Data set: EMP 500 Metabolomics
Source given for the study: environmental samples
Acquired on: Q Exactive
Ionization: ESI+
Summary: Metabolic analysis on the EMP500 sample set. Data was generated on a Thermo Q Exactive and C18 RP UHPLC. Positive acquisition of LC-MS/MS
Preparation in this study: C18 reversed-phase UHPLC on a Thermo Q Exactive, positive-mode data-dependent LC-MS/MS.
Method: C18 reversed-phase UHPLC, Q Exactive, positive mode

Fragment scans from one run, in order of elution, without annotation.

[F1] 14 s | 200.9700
100.0245 (21), 128.0194 (100), 129.0204 (28), 130.0169 (39), 146.0300 (17), 162.9941 (17), 185.9857 (45), 186.9846 (40), 190.9890 (73), 200.9730 (21)

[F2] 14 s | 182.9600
58.9539 (9), 117.9906 (98), 118.9915 (23), 119.9878 (27), 130.9976 (9), 136.0013 (82), 137.0022 (19), 137.9984 (25), 140.0029 (46), 149.0083 (100)

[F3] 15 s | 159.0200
58.9539 (10), 64.0162 (11), 90.9767 (2), 99.9800 (9), 117.9906 (100), 118.9915 (8), 136.0013 (86), 137.0023 (7), 141.0066 (4), 159.0174 (3)

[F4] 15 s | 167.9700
64.0162 (12), 84.9599 (55), 100.0245 (15), 102.9704 (13), 105.0036 (5), 110.0088 (8), 118.0350 (6), 120.9811 (5), 128.0194 (100), 146.0301 (24)

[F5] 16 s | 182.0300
58.9539 (8), 80.9481 (5), 99.9799 (9), 117.9906 (100), 118.9914 (7), 128.0195 (18), 136.0013 (86), 137.0022 (6), 141.0066 (10), 159.0173 (10)

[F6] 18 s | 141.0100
58.9539 (35), 80.9481 (29), 82.9451 (29), 86.9929 (14), 100.0245 (46), 105.0034 (25), 117.9906 (100), 118.0350 (14), 128.0194 (49), 136.0012 (73)

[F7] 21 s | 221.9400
84.9599 (69), 100.0245 (33), 128.0195 (77), 164.9208 (55), 179.9816 (49), 197.9920 (51), 198.9263 (88), 208.9552 (100), 216.9368 (65), 221.9427 (37)

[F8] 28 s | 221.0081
82.0139 (13), 84.9599 (15), 90.0551 (18), 90.9768 (19), 100.0245 (50), 118.0351 (20), 174.9379 (11), 179.9814 (91), 192.9485 (13), 197.9921 (100)

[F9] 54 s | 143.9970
56.9653 (3), 71.0495 (3), 84.9599 (100), 85.0286 (2), 99.0442 (3), 102.9704 (25), 120.9810 (10), 122.0194 (13)

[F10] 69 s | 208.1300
80.9479 (7), 84.9598 (100), 102.9703 (20), 107.0488 (4), 115.0389 (17), 125.9865 (7), 143.9970 (49), 149.0600 (43), 203.9388 (11), 208.1331 (29)

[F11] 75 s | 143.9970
56.9653 (3), 84.9599 (100), 99.0442 (3), 102.9704 (24), 120.9810 (11), 122.0194 (16)

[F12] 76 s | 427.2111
70.0656 (4), 80.9482 (6), 102.0913 (32), 123.1170 (8), 182.0482 (18), 302.1955 (100), 302.2261 (6), 303.1993 (7), 322.3221 (4), 382.1560 (15)

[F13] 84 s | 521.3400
80.9481 (3), 102.0914 (81), 123.1166 (3), 128.1070 (3), 184.1702 (17), 302.1955 (12), 485.3587 (100), 486.3620 (10)

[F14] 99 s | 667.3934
62.0605 (3), 81.0701 (2), 102.0914 (66), 123.1169 (15), 128.1070 (3), 316.2119 (100), 317.2150 (8)

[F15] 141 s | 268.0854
73.0287 (5), 80.9481 (4), 105.0334 (3), 171.0326 (4), 189.0434 (8), 209.0489 (3), 227.0593 (44), 245.0696 (100), 246.0721 (4), 263.0804 (38)

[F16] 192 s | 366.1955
80.9480 (15), 81.0700 (4), 109.0649 (3), 238.1429 (2), 289.1486 (5), 307.1575 (42), 325.1686 (100), 326.1723 (4), 331.1857 (3), 343.1799 (47)

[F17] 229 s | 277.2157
57.0705 (23), 67.0549 (24), 81.0700 (34), 93.0701 (33), 95.0856 (37), 107.0860 (27), 121.1017 (22), 133.0648 (100), 133.1018 (24), 277.2143 (64)

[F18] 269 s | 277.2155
71.0859 (61), 79.0544 (49), 81.0702 (56), 93.0700 (100), 95.0857 (49), 107.0855 (58), 121.1012 (71), 135.1169 (83), 179.1431 (85), 277.2142 (93)

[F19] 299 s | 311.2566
57.0705 (24), 69.0704 (25), 71.0860 (26), 81.0701 (45), 83.0858 (23), 95.0855 (51), 109.1015 (39), 195.1745 (99), 250.1110 (30), 311.2526 (100)

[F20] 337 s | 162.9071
105.0334 (4), 113.9640 (5), 121.0163 (100), 122.0711 (11), 123.0789 (3), 131.9741 (3), 136.0868 (4), 139.0269 (97), 140.0305 (5), 140.0815 (4)

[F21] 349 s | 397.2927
57.9634 (3), 80.9482 (19), 97.9950 (4), 99.0915 (3), 138.0540 (3), 185.0472 (4), 306.1633 (4), 389.7720 (4), 397.2926 (100)

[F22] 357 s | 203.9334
121.0163 (14), 126.0552 (7), 138.0549 (23), 139.0267 (23), 144.9849 (3), 162.0426 (100), 162.1019 (10), 162.9076 (26), 163.0861 (4), 186.1030 (4)

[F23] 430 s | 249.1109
78.9613 (2), 80.9482 (3), 100.8598 (2), 124.0871 (38), 148.0878 (2), 162.0430 (100), 166.0979 (4), 190.0974 (4), 207.1244 (14), 208.1091 (3)

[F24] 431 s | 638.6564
57.0568 (4), 74.0966 (4), 76.0569 (5), 80.9482 (4), 103.0590 (4), 111.0463 (4), 309.3255 (23), 310.3097 (100), 327.3366 (18), 593.6034 (5)

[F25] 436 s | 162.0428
98.0003 (4), 121.0163 (87), 121.0760 (2), 122.0003 (2), 122.0715 (4), 122.0839 (2), 135.0917 (2), 139.0269 (88), 140.0824 (4), 162.0430 (100)

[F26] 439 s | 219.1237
82.9451 (100), 90.9768 (34), 136.0871 (12), 155.9337 (42), 160.0877 (8), 174.1027 (11), 177.1147 (13), 178.0981 (10), 178.1322 (9), 219.1275 (50)

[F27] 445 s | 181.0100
59.0609 (4), 98.9612 (7), 116.9720 (100), 121.0760 (4), 138.1024 (9), 139.0863 (5), 139.0980 (6), 139.9880 (60), 140.9962 (6), 164.0820 (9)

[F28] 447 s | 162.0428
90.9766 (8), 121.0162 (79), 121.0763 (4), 122.0006 (3), 122.0716 (13), 122.0840 (9), 135.0920 (3), 139.0269 (95), 140.0822 (6), 162.0430 (100)

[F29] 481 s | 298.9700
80.9479 (15), 87.0442 (7), 87.9772 (5), 90.9767 (42), 135.0031 (4), 162.9977 (100), 184.8892 (18), 230.9840 (4), 240.7650 (3), 265.1526 (4)

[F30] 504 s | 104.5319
56.9653 (10), 58.0656 (7), 60.9581 (100), 62.9295 (9), 72.0093 (6), 79.0181 (5), 81.0145 (46), 84.9598 (7), 90.0197 (29), 97.0078 (5)
